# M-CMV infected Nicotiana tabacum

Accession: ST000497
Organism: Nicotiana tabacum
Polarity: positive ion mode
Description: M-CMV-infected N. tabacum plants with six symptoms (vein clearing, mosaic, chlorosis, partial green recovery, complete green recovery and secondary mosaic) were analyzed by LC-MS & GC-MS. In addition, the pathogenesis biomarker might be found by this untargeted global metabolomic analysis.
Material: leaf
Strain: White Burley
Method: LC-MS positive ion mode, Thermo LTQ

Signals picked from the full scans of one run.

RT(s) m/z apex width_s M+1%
347 217.1 1.4e4 8 -
347 400.3 1.4e4 5 44
347 972.7 1.2e4 12 -
347 286.6 1.2e4 7 -
347 944.0 1.1e4 6 -
347 809.8 1.1e4 16 -
348 795.8 1.9e4 6 -
348 601.6 1.6e4 3 -
348 624.4 1.2e4 4 -
348 744.3 1.1e4 4 -
348 649.6 4.3e4 9 -
348 228.2 4.1e4 2 -
348 368.8 2.3e4 5 -
348 379.3 1.2e4 5 -
348 644.5 9.9e3 5 -
349 884.2 2.6e4 11 -
349 980.9 2.0e4 9 -
349 983.0 1.7e4 4 -
349 597.8 1.4e4 3 -
349 968.9 1.4e4 3 62
349 749.9 1.4e4 6 -
349 859.2 1.3e4 5 -
349 984.8 9.4e3 6 -
349 591.8 9.4e3 4 -
349 820.9 9.1e3 5 -
349 340.5 2.4e4 2 26
349 925.9 1.7e4 5 -
349 958.8 1.7e4 7 -
349 997.1 1.3e4 10 -
349 584.6 1.0e4 8 -
349 325.4 8.7e3 6 -
349 932.7 2.7e4 6 -
349 926.1 2.3e4 4 -
349 978.9 2.2e4 4 -
349 923.9 1.3e4 7 -
349 950.7 1.2e4 11 -
349 609.6 1.0e4 3 -
350 778.8 4.6e4 5 61
350 888.7 3.5e4 14 -
350 893.9 2.1e4 19 -
350 765.0 2.0e4 6 -
350 871.9 1.6e4 13 -
350 129.1 1.1e4 16 -
350 315.4 9.9e3 7 -
350 765.7 2.2e4 3 -
350 975.1 1.6e4 6 -
350 673.5 1.2e4 3 -
351 987.5 1.7e4 2 60
351 832.7 1.4e4 7 -
351 787.8 1.2e4 8 -
351 967.7 8.6e3 5 -
351 228.2 5.3e4 2 25
351 886.9 3.7e4 4 -
351 408.3 3.3e4 2 27
351 890.7 2.0e4 5 -
351 789.8 1.9e4 14 -
351 742.7 1.9e4 5 75
351 831.9 1.5e4 8 -
351 244.3 1.5e4 3 -
351 359.7 1.4e4 3 -
351 388.5 1.3e4 3 -
351 320.3 1.3e4 1 -
351 587.7 1.2e4 3 -
351 865.7 1.1e4 2 -
351 922.7 9.3e3 4 -
351 694.7 8.7e3 2 -
352 360.3 2.9e4 4 -
352 860.5 2.3e4 7 -
352 883.2 2.1e4 5 -
352 697.8 2.1e4 2 -
352 361.4 1.5e4 4 -
352 294.8 1.5e4 4 -
352 365.4 1.3e4 6 -
352 362.4 1.0e4 6 -
352 808.0 1.0e4 10 -
352 190.1 9.2e3 11 -
352 897.7 9.1e3 6 -
352 759.7 8.8e3 8 -
352 997.8 8.7e3 4 -
352 804.8 4.9e4 4 47
352 913.8 4.2e4 4 -
352 813.8 4.0e4 4 -
352 469.7 3.5e4 3 26
352 931.6 2.7e4 8 -
352 977.9 2.7e4 9 -
352 366.6 1.9e4 3 -
352 808.8 1.6e4 4 -
352 947.6 1.4e4 6 -
352 810.2 1.2e4 3 -
352 463.5 1.1e4 2 -
352 748.8 1.0e4 4 -
352 850.2 1.0e4 5 -
352 993.8 9.6e3 3 -
353 884.7 2.1e4 4 -
353 322.5 1.7e4 3 -
353 715.8 9.4e3 3 -
353 211.3 8.8e3 19 -
353 951.9 3.7e4 4 -
353 770.5 3.5e4 5 -
353 957.5 1.5e4 4 -
353 903.9 4.5e4 19 -
353 862.0 2.8e4 4 -
353 872.8 1.6e4 9 83
353 940.5 1.5e4 4 -
353 741.8 1.5e4 2 -
353 239.3 1.1e4 19 -
353 362.9 8.5e3 5 -
354 642.3 2.2e4 2 52
354 610.4 1.3e4 15 -
354 883.9 1.3e4 6 -
354 300.3 1.2e4 3 -
354 858.6 9.5e3 4 -
354 923.1 9.1e3 8 -
354 996.6 8.9e3 4 -
354 965.3 8.9e3 3 -
354 866.0 1.3e4 3 56
354 982.1 1.3e4 4 -
354 976.8 1.3e4 6 -
354 395.4 1.2e4 3 -
354 646.4 1.1e4 4 -
354 870.0 1.1e4 3 -
354 808.6 9.9e3 3 -
354 189.2 8.7e3 26 -
355 790.7 1.4e4 12 -
355 390.7 1.0e4 4 -
355 946.6 9.4e3 5 -
355 985.3 1.5e4 3 -
355 933.0 1.3e4 2 -
355 997.6 1.1e4 3 -
355 943.6 9.6e3 3 -
355 989.2 8.7e3 7 -
356 568.6 2.9e4 2 -
356 895.9 1.5e4 14 -
356 165.0 1.4e4 5 -
356 922.4 9.8e3 4 -
356 811.9 2.9e4 6 -
356 891.0 1.6e4 4 -
356 638.6 1.0e4 23 -
356 551.5 1.0e4 3 -
356 948.6 9.7e3 8 -
356 286.4 9.3e3 7 -
357 973.4 1.9e4 5 90
357 806.3 1.1e4 2 73
357 856.9 9.2e3 4 -
357 859.7 1.4e4 10 -
357 987.6 1.1e4 4 -
357 835.6 1.0e4 3 -
357 755.6 1.0e4 4 -
357 624.4 9.0e3 5 -
358 636.5 4.6e4 12 -
358 851.9 4.0e4 6 -
358 891.9 2.8e4 15 40
358 925.8 2.7e4 3 -
358 924.9 2.4e4 10 -
358 898.9 2.1e4 3 68
358 954.0 1.9e4 3 -
358 960.8 1.8e4 8 -
358 658.9 1.7e4 10 -
358 105.1 1.3e4 3 -
358 991.9 1.1e4 2 -
358 722.8 1.0e4 3 -
358 833.6 1.0e4 6 -
358 623.8 9.9e3 13 -
358 679.8 4.3e4 4 -
358 683.0 2.9e4 4 -
358 932.7 2.7e4 3 -
358 284.5 2.6e4 3 -
358 709.5 1.2e4 3 -
358 601.6 1.2e4 2 -
358 975.9 1.2e4 3 -
358 285.4 1.1e4 3 -
358 306.3 9.7e3 3 -
359 864.9 2.4e4 6 -
359 670.8 2.3e4 6 -
359 917.4 1.1e4 3 -
359 865.5 4.2e4 6 48
359 933.4 1.9e4 3 -
360 531.6 1.1e4 3 -
360 413.4 3.7e4 2 -
360 390.7 3.1e4 3 -
360 592.2 1.7e4 2 -
360 593.3 1.5e4 3 -
360 766.1 1.2e4 2 -
360 662.7 9.8e3 3 -
360 774.9 2.5e4 4 -
360 310.5 9.5e3 4 -
361 936.5 3.3e4 5 -
361 818.8 3.1e4 10 -
361 637.6 2.6e4 13 -
361 938.3 2.0e4 3 -
361 867.5 1.1e4 3 -
361 768.7 9.8e3 3 -
362 591.6 1.6e4 3 -
362 592.5 1.2e4 4 -
362 594.2 8.6e3 4 -
362 359.3 5.2e4 2 29
362 769.8 4.3e4 3 -
362 861.9 2.7e4 5 -
362 628.6 1.3e4 3 -
362 449.4 1.0e4 2 -
